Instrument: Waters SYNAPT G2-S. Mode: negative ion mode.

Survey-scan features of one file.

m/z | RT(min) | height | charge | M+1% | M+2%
312.172 | 12.93 | 2.8e2 | - | - | -
200.986 | 12.96 | 9.6e2 | - | - | -
424.982 | 12.96 | 3.5e2 | - | - | -
128.928 | 12.99 | 3.5e2 | - | - | -
160.018 | 13.09 | 6.9e2 | - | - | -
193.087 | 13.09 | 5.6e2 | - | - | -
187.097 | 13.11 | 4.0e2 | - | - | -
341.146 | 13.13 | 4.6e2 | - | - | -
349.241 | 13.13 | 2.8e2 | - | - | -
257.049 | 13.14 | 3.4e2 | - | - | -
218.996 | 13.14 | 2.8e2 | - | - | -
465.305 | 13.16 | 4.4e2 | - | - | -
196.984 | 13.21 | 3.6e2 | - | - | -
491.360 | 13.21 | 3.2e2 | - | - | -
439.380 | 13.22 | 8.4e2 | - | - | -
353.201 | 13.24 | 6.8e2 | - | - | -
357.159 | 13.24 | 2.9e2 | - | - | -
377.245 | 13.26 | 3.4e2 | - | - | -
294.183 | 13.26 | 3.4e2 | - | - | -
232.976 | 13.27 | 2.5e3 | - | - | -
135.971 | 13.27 | 1.1e3 | - | - | -
415.226 | 13.27 | 7.2e2 | - | - | -
168.989 | 13.27 | 7.0e2 | - | - | -
214.965 | 13.27 | 6.8e2 | - | - | -
865.508 | 13.27 | 6.0e2 | 1 | 38 | -
218.986 | 13.27 | 4.3e2 | - | - | -
483.274 | 13.27 | 3.5e2 | - | - | -
416.229 | 13.27 | 3.3e2 | - | - | -
454.953 | 13.29 | 4.9e3 | - | - | -
160.018 | 13.29 | 4.9e3 | 2 | 20 | -
470.947 | 13.29 | 4.4e3 | - | - | -
333.007 | 13.29 | 4.2e3 | 1 | 10 | -
136.891 | 13.29 | 4.1e3 | - | - | -
269.045 | 13.29 | 4.1e3 | - | - | -
258.992 | 13.29 | 4.1e3 | 1 | 15 | -
206.985 | 13.29 | 3.5e3 | - | - | -
215.002 | 13.29 | 3.2e3 | - | - | -
383.081 | 13.29 | 3.2e3 | - | - | -
199.007 | 13.29 | 3.1e3 | - | - | -
428.959 | 13.29 | 2.8e3 | - | - | -
231.015 | 13.29 | 2.8e3 | - | - | -
221.973 | 13.29 | 2.6e3 | - | - | -
351.019 | 13.29 | 2.3e3 | - | - | -
253.049 | 13.29 | 2.1e3 | - | - | -
228.010 | 13.29 | 2.1e3 | - | - | -
466.914 | 13.29 | 1.9e3 | - | - | -
222.981 | 13.29 | 1.9e3 | - | - | -
450.942 | 13.29 | 1.8e3 | - | - | -
352.026 | 13.29 | 1.8e3 | - | - | -
450.920 | 13.29 | 1.7e3 | - | - | -
418.028 | 13.29 | 1.7e3 | - | - | -
370.985 | 13.29 | 1.7e3 | - | - | -
280.974 | 13.29 | 1.6e3 | - | - | -
364.997 | 13.29 | 1.6e3 | - | - | -
434.946 | 13.29 | 1.6e3 | - | - | -
377.070 | 13.29 | 1.5e3 | - | - | -
367.013 | 13.29 | 1.4e3 | - | - | -
181.995 | 13.29 | 1.4e3 | - | - | -
167.008 | 13.29 | 1.3e3 | - | - | -
121.029 | 13.29 | 1.3e3 | - | - | -
468.953 | 13.29 | 1.3e3 | - | - | -
176.012 | 13.29 | 1.2e3 | - | - | -
370.966 | 13.29 | 1.2e3 | - | - | -
343.025 | 13.29 | 1.1e3 | - | - | -
479.010 | 13.29 | 1.1e3 | - | - | -
354.990 | 13.29 | 1.0e3 | - | - | -
254.958 | 13.29 | 1.0e3 | - | - | -
500.993 | 13.29 | 9.6e2 | - | - | -
144.923 | 13.29 | 9.6e2 | - | - | -
223.000 | 13.29 | 9.4e2 | - | - | -
204.981 | 13.29 | 9.2e2 | - | - | -
416.994 | 13.29 | 9.2e2 | - | - | -
206.974 | 13.29 | 8.4e2 | - | - | -
271.062 | 13.29 | 8.1e2 | - | - | -
466.934 | 13.29 | 7.1e2 | - | - | -
241.088 | 13.29 | 6.7e2 | - | - | -
555.048 | 13.29 | 6.1e2 | - | - | -
296.948 | 13.29 | 6.1e2 | - | - | -
306.920 | 13.29 | 5.9e2 | - | - | -
236.977 | 13.29 | 5.2e2 | - | - | -
149.994 | 13.29 | 4.7e2 | - | - | -
379.013 | 13.29 | 4.6e2 | - | - | -
482.910 | 13.29 | 4.3e2 | - | - | -
541.029 | 13.29 | 4.2e2 | - | - | -
153.019 | 13.29 | 4.2e2 | - | - | -
283.987 | 13.29 | 3.5e2 | - | - | -
326.187 | 13.29 | 3.4e2 | - | - | -
180.972 | 13.31 | 2.3e3 | - | - | -
571.289 | 13.31 | 8.7e2 | - | - | -
238.931 | 13.31 | 6.9e2 | - | - | -
599.320 | 13.31 | 5.7e2 | - | - | -
283.264 | 13.31 | 3.2e2 | - | - | -
595.291 | 13.33 | 4.7e2 | - | - | -
146.961 | 13.36 | 2.8e3 | - | - | -
499.219 | 13.36 | 5.6e2 | 2 | 71 | -
102.971 | 13.36 | 5.4e2 | - | - | -
955.457 | 13.39 | 1.1e3 | 1 | 42 | -
953.442 | 13.39 | 7.0e2 | 1 | 48 | -
500.225 | 13.39 | 6.7e2 | 2 | 48 | -
154.896 | 13.41 | 3.1e2 | - | - | -
